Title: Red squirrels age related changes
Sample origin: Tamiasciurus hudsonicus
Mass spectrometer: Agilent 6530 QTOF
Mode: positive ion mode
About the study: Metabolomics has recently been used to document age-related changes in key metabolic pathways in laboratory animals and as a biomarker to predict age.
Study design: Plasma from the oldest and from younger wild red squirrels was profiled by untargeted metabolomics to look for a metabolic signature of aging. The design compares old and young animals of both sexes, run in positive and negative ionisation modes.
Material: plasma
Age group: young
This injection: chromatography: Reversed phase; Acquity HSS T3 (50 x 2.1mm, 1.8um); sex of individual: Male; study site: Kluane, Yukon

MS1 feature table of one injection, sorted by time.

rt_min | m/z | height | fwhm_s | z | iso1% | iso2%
24.10 | 731.033 | 5.4e3 | 4 | - | - | -
24.10 | 392.763 | 3.5e3 | 5 | 2 | 56 | -
24.11 | 728.555 | 8.2e3 | 5 | - | - | -
24.11 | 399.764 | 5.9e3 | 6 | 2 | 51 | -
24.11 | 844.504 | 3.3e3 | 4 | - | - | -
24.11 | 796.514 | 2.9e3 | 5 | - | - | -
24.12 | 786.040 | 4.6e3 | 4 | 2 | 129 | -
24.12 | 795.027 | 2.7e3 | 6 | 2 | 152 | -
24.13 | 434.761 | 7.4e3 | 4 | 2 | 51 | -
24.13 | 785.529 | 2.6e3 | 6 | - | - | -
24.13 | 755.035 | 2.3e3 | 5 | 2 | 83 | -
24.14 | 877.725 | 4.4e3 | 4 | 1 | 69 | -
24.14 | 669.559 | 3.0e3 | 4 | - | - | -
24.14 | 639.264 | 2.4e3 | 4 | 1 | 49 | -
24.15 | 774.044 | 8.9e3 | 3 | 2 | 96 | -
24.15 | 403.755 | 5.8e3 | 4 | 2 | 45 | -
24.15 | 896.537 | 4.0e3 | 4 | 1 | 57 | -
24.15 | 777.051 | 3.7e3 | 3 | 2 | 131 | -
24.15 | 784.028 | 3.1e3 | 3 | 2 | 122 | -
24.15 | 526.331 | 3.0e3 | 4 | - | - | -
24.15 | 740.555 | 2.7e3 | 4 | - | - | -
24.16 | 890.521 | 4.4e3 | 4 | 1 | 56 | -
24.16 | 908.495 | 4.0e3 | 4 | 1 | 62 | 74
24.16 | 947.497 | 3.5e3 | 4 | 1 | 57 | 28
24.16 | 847.533 | 2.9e3 | 5 | 2 | 55 | -
24.16 | 837.534 | 2.5e3 | 4 | 2 | 69 | -
24.16 | 887.513 | 2.5e3 | 5 | 1 | 81 | 46
24.16 | 825.543 | 1.4e4 | 3 | 2 | 97 | -
24.16 | 431.749 | 8.8e3 | 3 | 2 | 47 | -
24.16 | 361.168 | 7.4e3 | 3 | 1 | 25 | 41
24.16 | 834.531 | 7.3e3 | 3 | 2 | 78 | -
24.16 | 430.748 | 4.8e3 | 3 | 2 | 55 | -
24.16 | 432.747 | 4.6e3 | 3 | 2 | 47 | -
24.16 | 583.403 | 4.2e3 | 5 | 1 | 38 | -
24.17 | 707.545 | 4.9e3 | 3 | - | - | -
24.17 | 794.542 | 4.3e3 | 10 | 2 | 89 | -
24.17 | 804.035 | 4.1e3 | 5 | - | - | -
24.17 | 798.039 | 2.9e3 | 3 | - | - | -
24.18 | 813.540 | 1.1e4 | 3 | 2 | 112 | -
24.18 | 764.525 | 9.9e3 | 4 | 1 | 54 | -
24.18 | 822.528 | 5.9e3 | 4 | 2 | 89 | -
24.18 | 391.755 | 5.7e3 | 4 | 2 | 57 | -
24.18 | 800.533 | 5.1e3 | 5 | 2 | 89 | -
24.18 | 824.541 | 2.5e3 | 3 | - | - | -
24.20 | 285.133 | 4.8e3 | 9 | - | - | -
24.21 | 789.538 | 6.5e3 | 6 | - | - | -
24.21 | 798.522 | 5.1e3 | 7 | 2 | 71 | -
24.22 | 797.522 | 6.1e3 | 4 | - | - | -
24.22 | 803.044 | 4.6e3 | 4 | - | - | -
24.22 | 339.164 | 3.5e3 | 7 | - | - | -
24.22 | 797.024 | 2.6e3 | 6 | - | - | -
24.23 | 740.527 | 1.5e4 | 5 | 1 | 49 | 14
24.23 | 810.531 | 9.9e3 | 4 | 2 | 78 | -
24.23 | 337.167 | 8.3e3 | 8 | - | - | -
24.23 | 406.742 | 5.7e3 | 7 | 1 | 44 | -
24.23 | 285.633 | 2.6e3 | 6 | - | - | -
24.23 | 790.035 | 2.5e3 | 7 | - | - | -
24.24 | 419.748 | 1.3e4 | 9 | 2 | 45 | -
24.24 | 788.537 | 1.2e4 | 6 | 2 | 116 | -
24.24 | 810.029 | 3.9e3 | 8 | - | - | -
24.24 | 419.252 | 3.9e3 | 7 | - | - | -
24.24 | 776.039 | 3.6e3 | 7 | - | - | -
24.25 | 792.040 | 6.7e3 | 7 | 1 | 31 | 29
24.25 | 420.749 | 6.4e3 | 10 | 2 | 54 | -
24.25 | 762.520 | 5.9e3 | 5 | - | - | -
24.25 | 418.749 | 4.4e3 | 9 | - | - | -
24.25 | 393.264 | 3.3e3 | 3 | - | - | -
24.25 | 812.535 | 2.9e3 | 8 | - | - | -
24.25 | 785.033 | 2.4e3 | 7 | - | - | -
24.26 | 384.273 | 7.0e3 | 4 | 2 | 41 | -
24.26 | 866.521 | 4.4e3 | 9 | 1 | 57 | -
24.26 | 884.497 | 4.4e3 | 7 | 1 | 57 | -
24.26 | 407.244 | 2.7e3 | 6 | - | - | -
24.26 | 820.546 | 2.6e3 | 11 | 1 | 78 | -
24.26 | 824.575 | 9.5e3 | 3 | 1 | 57 | -
24.26 | 159.982 | 5.2e3 | 9 | - | - | -
24.26 | 367.336 | 4.9e3 | 4 | 1 | 28 | -
24.26 | 840.523 | 2.5e3 | 9 | 1 | 78 | -
24.27 | 140.995 | 1.2e4 | 9 | - | - | -
24.27 | 615.263 | 9.0e3 | 11 | 1 | 40 | -
24.27 | 846.551 | 5.6e3 | 4 | 1 | 61 | 42
24.27 | 872.536 | 5.2e3 | 5 | 1 | 62 | -
24.27 | 923.499 | 2.9e3 | 9 | 1 | 89 | -
24.27 | 188.979 | 2.4e3 | 9 | - | - | -
24.27 | 122.978 | 2.4e3 | 9 | - | - | -
24.27 | 431.756 | 2.3e3 | 4 | - | - | -
24.28 | 794.567 | 1.5e4 | 5 | 1 | 56 | 33
24.28 | 99.969 | 1.5e4 | 9 | - | - | -
24.28 | 141.960 | 1.2e4 | 9 | - | - | -
24.28 | 816.549 | 1.0e4 | 8 | - | - | -
24.28 | 669.559 | 6.0e3 | 4 | 1 | 52 | 21
24.28 | 877.722 | 5.9e3 | 4 | 1 | 62 | 35
24.28 | 116.986 | 5.5e3 | 9 | - | - | -
24.28 | 142.991 | 5.4e3 | 9 | - | - | -
24.28 | 862.511 | 4.9e3 | 4 | 1 | 60 | 54
24.28 | 369.352 | 3.8e3 | 7 | 1 | 29 | -
24.28 | 818.558 | 3.8e3 | 6 | 1 | 51 | -
24.28 | 780.045 | 3.5e3 | 5 | - | - | -
24.28 | 569.385 | 3.4e3 | 4 | 1 | 36 | -
24.28 | 176.953 | 2.8e3 | 6 | - | - | -
